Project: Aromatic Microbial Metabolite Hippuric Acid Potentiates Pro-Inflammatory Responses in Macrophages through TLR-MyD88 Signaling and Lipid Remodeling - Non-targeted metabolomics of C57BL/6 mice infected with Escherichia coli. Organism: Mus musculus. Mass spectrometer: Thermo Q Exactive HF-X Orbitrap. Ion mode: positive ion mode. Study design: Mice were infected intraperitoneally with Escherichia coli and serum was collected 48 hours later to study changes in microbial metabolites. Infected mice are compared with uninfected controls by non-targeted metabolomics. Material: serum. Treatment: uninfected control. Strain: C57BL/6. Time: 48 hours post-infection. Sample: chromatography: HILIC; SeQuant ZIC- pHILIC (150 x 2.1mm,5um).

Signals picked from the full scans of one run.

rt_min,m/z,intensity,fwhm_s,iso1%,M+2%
6.23,193.1341,6.3e5,34,-,-
6.23,167.1072,3.8e5,42,-,-
6.23,183.1021,3.5e5,8,-,-
6.23,342.2028,3.2e5,8,-,-
6.25,84.0811,2.2e6,27,-,-
6.25,186.1130,8.4e5,20,-,-
6.25,291.0705,5.3e5,16,-,-
6.27,141.1139,6.6e6,38,-,-
6.29,202.1193,6.5e6,11,8,-
6.29,269.0886,4.4e6,15,13,-
6.29,131.0901,9.8e5,16,-,-
6.29,146.9808,6.5e5,10,-,-
6.29,175.0718,6.4e5,7,-,-
6.29,244.1185,5.8e5,15,-,-
6.29,332.1863,3.8e5,37,-,-
6.29,462.1476,3.6e5,11,-,-
6.29,172.0374,3.2e5,8,-,-
6.31,132.0995,3.6e6,9,-,-
6.31,400.1833,6.1e5,12,-,-
6.31,228.1964,4.4e5,21,-,-
6.31,74.0603,3.4e5,30,-,-
6.31,312.1119,3.2e5,10,-,-
6.32,172.1166,1.3e6,74,-,-
6.32,286.1056,5.9e5,16,-,-
6.32,82.0654,3.9e5,27,-,-
6.32,107.0859,3.2e5,11,-,-
6.34,132.0909,7.8e5,13,-,-
6.34,228.1237,4.6e5,13,-,-
6.34,151.1123,3.6e5,16,-,-
6.36,150.0588,5.0e6,4,-,-
6.36,132.1144,1.2e6,12,-,-
6.36,327.0087,4.9e5,79,-,-
6.38,343.1904,2.1e6,26,-,-
6.38,173.1290,1.3e6,35,-,-
6.38,199.0642,6.0e5,15,-,-
6.38,372.1522,4.7e5,8,-,-
6.40,138.1161,1.9e6,36,-,-
6.40,133.0993,1.7e6,15,-,-
6.40,69.0702,1.6e6,17,-,-
6.40,129.0662,1.1e6,36,-,-
6.40,192.0661,1.0e6,16,-,-
6.40,136.0761,6.3e5,20,-,-
6.40,520.3408,6.2e5,21,-,-
6.40,198.1131,4.9e5,7,-,-
6.40,306.1665,3.3e5,12,-,-
6.42,144.1023,1.1e6,22,-,-
6.42,263.1971,8.1e5,12,-,-
6.42,94.0655,6.2e5,24,-,-
6.42,204.1006,3.9e5,16,-,-
6.42,226.1080,3.9e5,67,-,-
6.42,131.6618,3.3e5,9,-,-
6.42,132.5449,3.2e5,21,-,-
6.44,209.0927,5.5e6,17,12,-
6.44,80.0497,7.8e5,34,-,-
6.44,91.1072,6.5e5,11,-,-
6.44,111.0556,5.2e5,20,-,-
6.44,87.0938,4.7e5,12,-,-
6.44,107.0706,3.9e5,11,-,-
6.44,144.6182,3.5e5,13,-,-
6.44,350.2076,3.4e5,19,-,-
6.46,153.0411,1.4e6,24,-,-
6.46,144.9826,1.1e6,30,-,-
6.46,221.0927,8.3e5,12,-,-
6.46,132.0943,7.7e5,13,-,-
6.46,132.1077,6.5e5,13,-,-
6.46,190.0504,6.3e5,17,-,-
6.46,86.0990,5.3e5,15,-,-
6.46,129.1050,4.2e5,8,-,-
6.46,631.1239,3.9e5,7,-,-
6.47,151.0969,5.8e6,9,-,-
6.47,132.1055,2.8e6,13,-,-
6.47,147.0769,1.3e6,46,-,-
6.47,115.0758,5.3e5,19,-,-
6.47,86.0984,4.8e5,4,-,-
6.47,365.2081,3.4e5,13,-,-
6.49,132.1062,1.3e6,21,-,-
6.49,83.0606,1.2e6,12,-,-
6.49,150.0547,6.6e5,3,-,-
6.49,369.0096,6.5e5,15,-,-
6.49,212.0707,5.0e5,15,-,-
6.49,296.1710,4.7e5,10,-,-
6.51,195.1233,4.2e6,12,-,-
6.51,239.1066,6.3e5,26,-,-
6.51,58.0654,5.2e5,10,-,-
6.51,158.0817,3.8e5,43,-,-
6.53,152.0545,6.2e6,6,-,-
6.53,137.0462,3.6e6,12,16,-
6.53,212.1005,1.5e6,56,-,-
6.53,213.1239,7.8e5,40,-,-
6.53,235.0811,4.2e5,11,-,-
6.53,212.1077,3.8e5,9,-,-
6.55,354.1575,3.7e5,9,-,-
6.57,217.1076,2.5e6,220,-,-
6.57,182.1029,1.3e6,16,-,-
6.57,176.1287,1.1e6,12,-,-
6.57,150.0707,4.9e5,16,-,-
6.57,129.1047,4.5e5,9,-,-
6.57,291.0320,4.4e5,15,-,-
6.57,383.2184,3.5e5,37,-,-
6.59,151.0969,6.0e6,18,-,-
6.59,114.0917,5.0e6,66,-,-
6.59,88.0760,3.4e6,25,-,-
6.59,234.0776,3.4e6,116,-,-
6.59,100.0509,1.1e6,12,-,-
6.59,196.0809,8.3e5,86,-,-
6.59,140.1437,6.3e5,22,-,-
6.59,150.0272,5.9e5,7,-,-
6.59,250.0516,5.7e5,66,-,-
6.59,104.0689,3.8e5,10,-,-
6.61,152.0630,9.6e5,18,-,-
6.61,150.0539,8.2e5,8,-,-
6.61,174.1242,5.4e5,16,-,-
6.61,155.0756,5.0e5,14,-,-
6.61,162.1129,4.4e5,25,-,-
6.61,286.0766,4.4e5,17,-,-
6.61,113.0713,3.4e5,18,-,-
6.62,141.1139,6.9e6,6,-,-
6.62,87.0266,1.3e6,18,-,-
6.62,109.1016,7.9e5,69,-,-
6.62,144.0660,7.9e5,63,-,-
6.62,105.0566,4.5e5,14,-,-
6.62,134.0816,4.3e5,21,-,-
6.62,257.1502,4.0e5,36,-,-
6.62,342.2033,3.4e5,12,-,-
6.64,361.1467,1.2e6,18,-,-
6.64,286.1151,7.6e5,16,-,-
6.64,150.0436,6.2e5,17,-,-
6.64,318.1917,6.1e5,11,-,-
6.64,313.1764,6.0e5,51,-,-
6.64,260.0706,3.7e5,11,-,-
6.66,130.0616,2.0e6,12,-,-
6.66,224.1134,1.3e6,15,-,-
6.66,201.0875,8.3e5,24,-,-
6.66,659.3375,7.9e5,9,28,-
6.66,61.0110,7.5e5,10,-,-
6.66,156.0687,5.5e5,14,-,-
6.66,388.1908,4.7e5,15,-,-
6.66,105.0008,3.9e5,10,-,-
6.66,91.0400,3.3e5,12,-,-
6.66,150.0477,3.2e5,15,-,-
6.68,102.0553,2.8e6,19,-,-
6.68,155.0692,2.7e6,19,-,-
6.68,158.0684,2.6e6,18,-,-
6.68,496.3409,2.5e6,5,29,-
6.68,218.1141,1.6e6,26,-,-
6.68,520.3412,1.1e6,7,-,-
6.68,157.0613,9.0e5,39,-,-
6.68,157.0720,5.1e5,19,-,-
6.70,172.1337,2.3e6,74,-,-
6.70,151.0583,1.8e6,17,-,-
6.70,186.0767,8.9e5,37,-,-
6.70,159.0769,5.8e5,26,-,-
6.70,106.0490,5.2e5,17,-,-
6.70,140.0448,3.4e5,20,-,-
6.70,371.1490,3.2e5,17,-,-
6.72,139.0507,3.2e6,10,-,-
6.72,109.0637,3.1e6,17,-,-
6.72,56.0499,8.4e5,15,-,-
6.72,112.0873,6.2e5,66,-,-
6.72,367.1606,3.5e5,10,-,-
6.72,316.1760,3.2e5,18,-,-
6.74,88.0760,3.7e6,19,-,-
6.74,122.0815,3.4e6,56,-,-
6.74,150.0625,2.1e6,11,19,-
6.74,222.1259,1.1e6,25,-,-
6.74,107.0658,6.1e5,19,-,-
6.74,150.0638,5.9e5,15,-,-
6.74,111.0669,5.3e5,39,-,-
6.74,111.0556,4.6e5,24,-,-
6.74,150.0660,3.6e5,9,-,-
6.74,125.1078,3.3e5,8,-,-
6.74,143.1071,3.2e5,91,-,-
6.76,195.1233,4.2e6,47,-,-
6.76,315.1591,1.5e6,31,-,-
6.76,150.0742,6.2e5,6,-,-
6.77,119.0165,2.5e6,24,-,-
6.79,496.3407,4.2e6,5,24,-
6.79,85.1325,3.3e6,5,-,-
6.79,520.3407,2.5e6,5,-,-
6.79,114.0666,1.9e6,5,-,-
6.79,121.0724,1.5e6,7,-,-
6.79,524.3721,1.3e6,12,-,-
6.79,522.3566,8.4e5,14,-,-
6.79,62.0433,3.5e5,8,-,-
6.81,152.0547,6.4e6,6,-,-
6.81,86.0967,6.0e6,12,-,-
6.81,114.0917,4.7e6,5,-,-
6.81,136.0431,1.2e6,21,-,-
6.81,124.0397,3.6e5,24,-,-
6.83,256.1661,4.9e5,61,-,-
6.85,239.1396,5.8e6,79,13,-
6.85,139.0507,4.6e6,13,8,-
6.85,188.1286,2.8e6,15,-,-
6.85,201.0529,1.6e6,19,-,-
6.85,212.1202,4.3e5,11,-,-
6.87,487.1795,3.4e6,9,15,-
6.87,455.1816,1.7e6,12,22,-
6.87,205.0918,1.1e6,6,-,-
6.87,266.0754,8.3e5,11,-,-
6.87,191.1113,7.7e5,18,-,-
